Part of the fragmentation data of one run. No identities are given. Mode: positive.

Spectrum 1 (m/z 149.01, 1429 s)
[53.0023, 13]
[59.0494, 27]
[61.9236, 11]
[62.9295, 453]
[73.0650, 70]
[107.9868, 30]
[121.9668, 95]
[125.9977, 1000]

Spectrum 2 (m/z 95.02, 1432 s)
[53.9978, 1000]
[54.0343, 683]
[68.0497, 51]

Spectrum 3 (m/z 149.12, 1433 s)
[59.0494, 36]
[62.9294, 445]
[73.0644, 66]
[107.9868, 20]
[121.9668, 92]
[123.9819, 19]
[125.9976, 1000]

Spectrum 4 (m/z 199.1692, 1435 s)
[53.0023, 82]
[55.0544, 143]
[57.0700, 25]
[67.0544, 17]
[69.0700, 1000]
[74.0964, 19]
[83.0851, 36]
[93.1263, 21]
[111.1165, 656]
[158.1530, 24]

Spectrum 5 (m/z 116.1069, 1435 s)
[55.0543, 151]
[56.0577, 134]
[59.9905, 49]
[70.0655, 58]
[72.0805, 1000]
[73.0840, 284]
[98.0961, 161]
[116.1067, 73]

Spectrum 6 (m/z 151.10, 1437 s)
[64.9275, 506]
[81.0447, 47]
[89.0596, 52]
[108.8509, 30]
[123.9636, 79]
[127.9959, 1000]

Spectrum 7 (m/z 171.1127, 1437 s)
[55.0543, 111]
[57.0574, 116]
[72.0446, 249]
[72.0805, 38]
[84.0810, 66]
[89.0709, 127]
[100.1116, 90]
[108.0805, 83]
[125.1077, 1000]
[171.1133, 755]

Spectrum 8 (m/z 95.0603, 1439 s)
[51.9190, 18]
[53.9978, 1000]
[54.0343, 678]
[68.0496, 27]
[86.0112, 24]
[95.0601, 353]

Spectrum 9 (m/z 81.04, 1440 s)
[50.0209, 19]
[53.9978, 346]
[54.0344, 1000]

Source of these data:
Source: Homo sapiens
MS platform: Q Exactive
Preparation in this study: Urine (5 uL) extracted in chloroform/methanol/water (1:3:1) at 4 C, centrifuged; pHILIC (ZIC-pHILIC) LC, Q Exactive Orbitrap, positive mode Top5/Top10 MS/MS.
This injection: material: urine; extract: chloroform/methanol/water (1:3:1); clinical group: resistant hypertension patients; method: pHILIC, Q Exactive, positive mode MS/MS; smoking: NonSmoker
Project: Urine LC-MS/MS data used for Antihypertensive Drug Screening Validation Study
